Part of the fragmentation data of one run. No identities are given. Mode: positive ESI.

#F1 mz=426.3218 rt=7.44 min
dominant | 177.111 133.082 89.054
intermediate | 424.185 333.184 299.165 283.164 265.252 239.242 221.134 179.104 135.113 97.063 85.098

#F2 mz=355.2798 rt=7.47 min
dominant | 355.278
minor | 353.264 338.210 319.214 307.141 253.247 247.165 245.156 223.098 212.986 211.103 209.049 109.097 105.068

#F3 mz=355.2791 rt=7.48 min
dominant | 355.279
minor | 353.266 349.159 337.220 319.209 279.175 258.152 217.188 212.932 209.140 177.082 173.075 134.988 123.114

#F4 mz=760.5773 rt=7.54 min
dominant | 184.070
intermediate | 760.580 185.075 177.108
minor | 743.535 497.379 466.327 465.318 445.232 319.226 315.290 235.114 221.136 133.083

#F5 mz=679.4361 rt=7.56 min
dominant | 679.437 366.136 365.133 337.101
intermediate | 677.469 338.105
minor | 516.388 498.380 369.256 367.139 363.282 355.282 206.098 188.087

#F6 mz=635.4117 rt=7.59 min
dominant | 635.412 633.427 337.103
intermediate | 365.131
minor | 632.422 456.379 429.340 366.131 355.290 338.111 320.223 319.227 277.114 184.064

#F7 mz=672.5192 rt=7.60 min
dominant | 356.281 355.279 133.083
intermediate | 655.493 177.110 163.071
minor | 656.506 365.133 361.274 329.296 164.076 147.059 131.068 89.058

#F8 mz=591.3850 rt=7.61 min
dominant | 591.384 589.424 589.391
minor | 491.191 412.332 395.335 382.239 365.130 337.104 291.129 164.914 133.094 104.105 89.054

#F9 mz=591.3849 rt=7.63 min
dominant | 591.383 589.418 589.398
minor | 547.343 531.382 411.359 344.965 337.101 261.110 221.194 177.133 162.097 102.059 93.066

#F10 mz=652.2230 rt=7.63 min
dominant | 337.102
intermediate | 365.133 338.105
minor | 649.429 366.136 355.279 341.263 339.110

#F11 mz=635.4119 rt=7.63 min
dominant | 635.414 633.449 633.416 337.101
intermediate | 632.425 338.105
minor | 591.392 365.140 355.280 355.217 321.239 311.252 301.110 237.187

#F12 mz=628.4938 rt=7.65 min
dominant | 338.106 337.104 311.252
intermediate | 611.476 393.351 177.110 133.082 89.057
minor | 628.501 415.256 411.356 338.074 283.165 103.036

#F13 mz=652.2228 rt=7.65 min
dominant | 337.102
intermediate | 365.133 338.105
minor | 366.138 355.277 341.266 339.108

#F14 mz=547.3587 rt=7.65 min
dominant | 547.362 545.367
intermediate | 337.107
minor | 545.304 530.380 529.370 487.361 467.938 365.130 338.109 311.257 292.168 175.091 109.097

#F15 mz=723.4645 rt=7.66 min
dominant | 723.464 721.500
minor | 679.447 544.426 485.252 407.237 399.299 384.237 379.239 355.277 337.112 247.080 241.137 122.099

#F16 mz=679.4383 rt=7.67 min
dominant | 679.440 365.133 337.103
intermediate | 677.479 366.135 338.106
minor | 367.140 355.275 184.070

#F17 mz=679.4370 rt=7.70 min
dominant | 365.132 337.102
intermediate | 679.436 677.470 366.136 338.106
minor | 367.144 363.276 355.286 339.106 184.069

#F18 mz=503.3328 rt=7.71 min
dominant | 503.338 501.371 501.339
minor | 479.329 459.298 445.354 444.340 443.332 372.255 323.688 207.101 155.107 123.076 108.083

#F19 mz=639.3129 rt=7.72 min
dominant | 337.102 325.196
intermediate | 338.104 326.200
minor | 637.418 636.414 327.202

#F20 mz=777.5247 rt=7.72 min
dominant | 445.230 355.280
intermediate | 446.234 356.284
minor | 447.235 389.169 357.282

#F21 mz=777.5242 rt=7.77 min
dominant | 445.231 355.279
intermediate | 446.233 356.284
minor | 447.237 424.248 389.167 357.283 337.102

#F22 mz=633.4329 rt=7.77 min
dominant | 633.435
intermediate | 337.103
minor | 631.420 492.315 415.379 396.363 395.372 365.140 355.275 338.104 325.194 174.132 149.058 135.112

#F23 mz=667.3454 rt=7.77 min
dominant | 664.463 365.134 355.280 325.196
intermediate | 665.474 663.461 376.248 366.137 326.197
minor | 377.246 367.135 357.279 356.281 325.153

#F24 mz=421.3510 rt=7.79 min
dominant | 180.987 162.975 152.991
intermediate | 198.996 134.980
minor | 346.230 276.210 237.048 195.096 189.039 175.152 171.002 106.983 89.055

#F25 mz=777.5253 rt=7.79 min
dominant | 445.231 355.280
intermediate | 446.229 389.166 356.281
minor | 775.503 463.309 447.243 357.289 338.276 311.254 184.071 180.981 89.056

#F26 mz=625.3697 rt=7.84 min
dominant | 337.103
intermediate | 338.107 325.197 311.254
minor | 623.398 413.377 339.102 326.200 312.260 133.080

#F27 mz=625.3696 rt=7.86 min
dominant | 337.103
intermediate | 338.104 311.252
minor | 395.364 326.193 325.201 312.256 227.175 133.081

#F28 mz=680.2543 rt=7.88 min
dominant | 365.134 337.102
intermediate | 366.138 338.104
minor | 678.485 677.481 500.430 355.278 184.068

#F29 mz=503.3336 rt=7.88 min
dominant | 503.336 501.373
minor | 501.454 485.324 457.328 443.357 443.321 379.205 277.143 275.102 240.128 204.075 193.117 167.103

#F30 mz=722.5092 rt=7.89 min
dominant | 722.513
intermediate | 337.098 193.118
minor | 720.477 720.423 542.391 407.245 355.278 343.222 322.907 292.194 184.069 175.142 89.053

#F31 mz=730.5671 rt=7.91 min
dominant | 184.069
intermediate | 337.275
minor | 727.457 589.556 387.212 371.245 356.281 338.274 338.099 297.170 227.121 177.100 146.975 133.071

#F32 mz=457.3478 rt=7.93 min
dominant | 457.347
intermediate | 437.339 229.157 207.169 135.111
minor | 399.301 247.173 233.154 231.169 215.140 208.179 191.104 189.160 123.112

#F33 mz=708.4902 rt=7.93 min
dominant | 528.425 366.140 365.133
intermediate | 529.430 510.414 184.071
minor | 705.460 511.425 391.317 355.275 337.105 289.185 185.071 154.080

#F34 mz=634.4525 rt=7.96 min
dominant | 634.458 337.102
intermediate | 632.427 631.413 443.347 365.133 321.234
minor | 427.309 347.191 338.102 279.226 191.102 163.139 142.091

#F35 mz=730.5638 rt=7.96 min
dominant | 184.070
intermediate | 388.244 365.135 337.268
minor | 730.556 469.307 389.250 377.261 369.294 366.139 337.106 319.208 177.108 133.080

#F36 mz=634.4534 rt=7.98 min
dominant | 634.456 632.420 631.417 337.102
intermediate | 365.133 347.255 338.107 149.056
minor | 426.179 311.252 206.091 193.191 129.086 79.050

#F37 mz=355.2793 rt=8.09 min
dominant | 355.281
intermediate | 261.149 135.079
minor | 339.263 254.146 234.900 207.129 189.121 174.012 165.004 160.992 124.035 120.079 95.081

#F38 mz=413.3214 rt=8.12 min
dominant | 413.323
intermediate | 411.359 121.100
minor | 249.094 213.161 194.938 189.127 179.171 161.090 149.127 147.114 138.087 124.119 86.971

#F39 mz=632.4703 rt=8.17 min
dominant | 337.101
intermediate | 632.471 630.398 629.436 614.412 613.398 447.262 333.275 291.188 261.107 201.033 185.036 149.090 121.060

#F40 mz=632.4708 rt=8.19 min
dominant | 629.402 377.308 337.104 333.271 121.058 89.055
intermediate | 630.364 613.422 613.398 447.263 338.107 319.224 165.088 158.100

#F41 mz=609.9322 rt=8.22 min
dominant | 607.373 506.363 412.359 396.366 395.363 337.102 295.159 294.145 215.140 187.133 175.132 159.111 153.124 117.085

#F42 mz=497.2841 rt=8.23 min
dominant | 497.285
minor | 494.296 415.350 283.176 195.124 177.108 171.113 165.087 154.086 137.132 133.102 99.041 93.064 89.056

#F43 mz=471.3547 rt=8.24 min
dominant | 453.330 425.341 383.329
intermediate | 435.329 409.346 367.292 340.273 245.150 191.175 182.112 177.124 159.110 97.097 93.066

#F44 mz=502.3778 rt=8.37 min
dominant | 502.377
minor | 499.369 467.316 337.091 333.279 315.173 267.173 235.142 213.146 201.112 162.094 145.098 124.911 121.063

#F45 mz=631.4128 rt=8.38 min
dominant | 631.412
intermediate | 337.097 179.098 160.119
minor | 629.439 629.396 629.347 425.353 395.365 381.113 347.254 338.184 233.070 175.115

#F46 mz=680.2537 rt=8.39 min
dominant | 365.134 337.102
intermediate | 366.137 338.106
minor | 339.105

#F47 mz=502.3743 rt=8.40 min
dominant | 502.376
intermediate | 377.190 313.284 295.116 271.149 231.136 179.071 173.129 173.097 166.066 165.088 158.093 149.094
minor | 301.198

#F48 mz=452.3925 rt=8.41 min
dominant | 450.300 449.314 437.338 419.333 259.234 251.175 189.160 187.148 177.167 175.144 164.921 135.110 133.085 89.056

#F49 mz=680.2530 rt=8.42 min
dominant | 365.133 337.102
intermediate | 366.137
minor | 515.410 367.140 338.105

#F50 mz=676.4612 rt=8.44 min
dominant | 365.134 337.102
intermediate | 514.408 366.139
minor | 515.405 513.438 512.426 338.105 267.122 243.094 163.071 149.057

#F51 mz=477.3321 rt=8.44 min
dominant | 477.330
intermediate | 397.309 337.105 147.111
minor | 475.302 315.220 292.167 257.288 225.068 207.131 191.176 175.146 134.095 119.081

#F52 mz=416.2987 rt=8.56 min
dominant | 171.061 153.049 125.056
intermediate | 414.340 413.323 140.083 135.039 126.057 107.082 107.046 106.046 97.059 95.081
minor | 187.152

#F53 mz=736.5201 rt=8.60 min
dominant | 556.455 184.070
intermediate | 557.459
minor | 734.560 574.468 539.455 538.445 421.257 337.100 190.102 185.073 172.094 154.083 124.995

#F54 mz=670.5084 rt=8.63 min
dominant | 283.262
intermediate | 365.128 337.104 284.267
minor | 668.428 667.458 338.108 324.185 283.217 264.271 204.084 203.050 157.091 133.081

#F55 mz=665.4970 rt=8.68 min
dominant | 353.074 337.101
intermediate | 663.435 497.320 413.352 365.127 351.107 338.106 325.196 291.219 233.167 193.125 175.128 173.110

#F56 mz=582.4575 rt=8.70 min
dominant | 283.261
intermediate | 337.102 284.258
minor | 580.420 498.360 422.262 421.254 409.289 280.155 241.187 139.119 109.097 89.056 85.097

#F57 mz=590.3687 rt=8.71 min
dominant | 588.419 587.411 412.360 411.360
intermediate | 590.377 476.224 391.335 365.133 345.225 337.107 164.918 161.130
minor | 587.878 381.037

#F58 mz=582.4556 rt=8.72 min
dominant | 283.261
intermediate | 284.262
minor | 579.416 579.350 521.394 439.332 403.283 353.202 337.099 325.210 217.124 183.132 133.083 111.112

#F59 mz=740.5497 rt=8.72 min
dominant | 309.276 184.070
intermediate | 337.101 310.280 185.075
minor | 603.532 556.477 427.248 407.336 365.133 339.294 179.106 177.110 91.049

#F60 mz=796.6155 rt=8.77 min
dominant | 337.101 184.070
intermediate | 365.131 185.073
minor | 794.613 465.390 366.131 345.243 338.105 292.203 200.173 175.093 133.083 119.079

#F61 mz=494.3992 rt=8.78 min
dominant | 283.260
intermediate | 284.264 175.146
minor | 457.324 399.325 330.248 258.227 257.227 232.146 197.126 189.160 187.141 173.129 163.143

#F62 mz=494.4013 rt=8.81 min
dominant | 283.261
intermediate | 284.266 175.146
minor | 492.340 431.350 411.323 400.317 337.098 258.232 253.191 245.150 202.117 200.146 173.129

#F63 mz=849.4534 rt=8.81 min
dominant | 337.103
intermediate | 535.331 339.107 184.068 153.132
minor | 847.531 768.567 537.336 517.305 453.323 451.318 338.124 301.239 73.022

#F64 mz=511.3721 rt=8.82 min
dominant | 266.135 248.125 202.119 174.123
intermediate | 249.124 230.116 221.115 220.132 203.121 175.108 159.115 147.112
minor | 203.097 191.088

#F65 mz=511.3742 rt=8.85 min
dominant | 509.345 248.125 202.120
intermediate | 266.136 221.114 220.128
minor | 494.343 249.133 222.122 213.160 203.127 147.112 133.064 95.041

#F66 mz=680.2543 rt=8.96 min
dominant | 365.133 337.103
intermediate | 366.138 338.104
minor | 677.454

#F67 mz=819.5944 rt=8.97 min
dominant | 421.289
intermediate | 423.307 422.294 337.100 184.069
minor | 817.529 816.538 622.531 507.226 505.344 475.342 439.332 408.290 365.132

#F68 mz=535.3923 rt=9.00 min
dominant | 535.397
intermediate | 533.453 533.380 467.340 344.214 335.212 321.242 235.128 175.142
minor | 407.244 265.248 237.140 223.100 101.095

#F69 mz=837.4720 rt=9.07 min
dominant | 523.358
intermediate | 834.590 524.360 521.347 337.106 184.065
minor | 835.525 525.359 522.326 519.326 493.342 195.128 193.121 182.941

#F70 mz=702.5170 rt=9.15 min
dominant | 702.512 543.443 542.440 540.460 365.135 339.283 337.100 184.069
intermediate | 541.461 522.445 477.335 163.069 156.097 138.088

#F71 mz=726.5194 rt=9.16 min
dominant | 724.510 723.448 589.564 587.529 543.442 505.330 447.293 365.138 339.284 337.270 244.161 233.177 175.130 117.089

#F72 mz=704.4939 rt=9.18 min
dominant | 542.441 365.132
intermediate | 543.437 540.457 339.284 184.071
minor | 701.506 701.444 541.464 524.436 522.446 366.139 337.101 163.071

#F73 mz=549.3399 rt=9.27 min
dominant | 549.338 207.059
intermediate | 547.344 490.308 489.352 489.308 377.190 337.108 225.075 208.063 200.133 199.129 189.057 161.063

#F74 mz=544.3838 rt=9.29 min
dominant | 225.074
intermediate | 370.254 337.103 281.138 226.074 207.064 199.130 189.048 185.082 183.062 179.069 165.048 161.056
minor | 133.061

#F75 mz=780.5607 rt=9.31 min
dominant | 780.553 389.301 365.135 337.100 184.068
intermediate | 778.550 777.502 723.490 722.468 721.473 599.486 463.334 463.239 338.111

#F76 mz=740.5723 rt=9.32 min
dominant | 184.071
intermediate | 311.290 260.235
minor | 737.496 603.530 560.510 542.488 396.345 379.359 364.320 337.102 300.290 257.209 205.142

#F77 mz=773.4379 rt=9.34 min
dominant | 460.324 459.321
intermediate | 337.102 184.071
minor | 477.333 461.329 457.305 338.103 185.075

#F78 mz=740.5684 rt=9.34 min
dominant | 184.071
intermediate | 603.532 560.495 542.497 379.350 337.102 260.234 244.216 185.074
minor | 723.549 396.347 311.300 261.246 197.147

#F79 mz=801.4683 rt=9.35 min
dominant | 460.323 459.322 365.135
intermediate | 366.136
minor | 799.586 477.333 475.225 463.305 461.322 457.307 453.330 438.356 337.100 184.070

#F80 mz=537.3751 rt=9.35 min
dominant | 537.369
intermediate | 437.339
minor | 535.379 415.257 366.139 365.125 338.201 337.175 262.103 245.150 234.112 231.202 185.111 131.077

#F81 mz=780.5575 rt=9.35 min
dominant | 780.559 337.106 184.071
intermediate | 777.549 721.478 599.497 597.482 575.518 463.232 389.307 387.275 339.094 215.126 146.977

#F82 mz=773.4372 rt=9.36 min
dominant | 460.325 459.321
intermediate | 337.102 184.070
minor | 461.331 338.107

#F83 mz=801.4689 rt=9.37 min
dominant | 459.321 365.133
intermediate | 460.324 366.138
minor | 799.591 799.517 463.311 461.328 438.345 337.101 184.071

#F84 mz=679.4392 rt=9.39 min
dominant | 365.133 337.102
intermediate | 679.438 366.137 338.106
minor | 367.141 213.111

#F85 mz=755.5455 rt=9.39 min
dominant | 184.070
intermediate | 361.267
minor | 753.549 576.491 560.495 445.229 389.248 362.278 291.212 244.164 233.173 186.118 157.117 117.088

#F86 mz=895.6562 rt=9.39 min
dominant | 459.320
intermediate | 895.656 552.330 493.347 465.324 463.353 460.329 337.093
minor | 822.503 467.376 461.330 455.365 205.154 111.112

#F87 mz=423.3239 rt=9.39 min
dominant | 423.320
intermediate | 180.984 162.980
minor | 309.179 236.150 203.178 159.110 149.019 147.079 146.979 134.963 106.981 93.084 83.084

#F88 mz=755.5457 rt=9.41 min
dominant | 184.070
minor | 753.545 753.498 752.550 722.567 613.554 560.503 436.234 363.285 361.270 291.217 262.193 233.171 117.088

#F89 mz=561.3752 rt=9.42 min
dominant | 561.379
intermediate | 249.107 193.117 177.086
minor | 559.393 379.356 350.269 337.106 306.145 305.129 181.096 179.066 155.100 109.062

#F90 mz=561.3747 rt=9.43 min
dominant | 561.375
intermediate | 177.085
minor | 559.419 249.106 247.242 233.113 222.153 197.080 184.116 178.087 163.142 139.092 135.110 83.080

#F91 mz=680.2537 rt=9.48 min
dominant | 365.133 337.103
intermediate | 366.137
minor | 678.467 677.449 367.138 339.107 338.104

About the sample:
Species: Homo sapiens
Acquired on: maXis
Study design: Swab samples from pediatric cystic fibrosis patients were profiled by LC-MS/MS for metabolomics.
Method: maXis LC-MS/MS
Clinical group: pediatric cystic fibrosis
Data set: Pediatric CF samples
Accession: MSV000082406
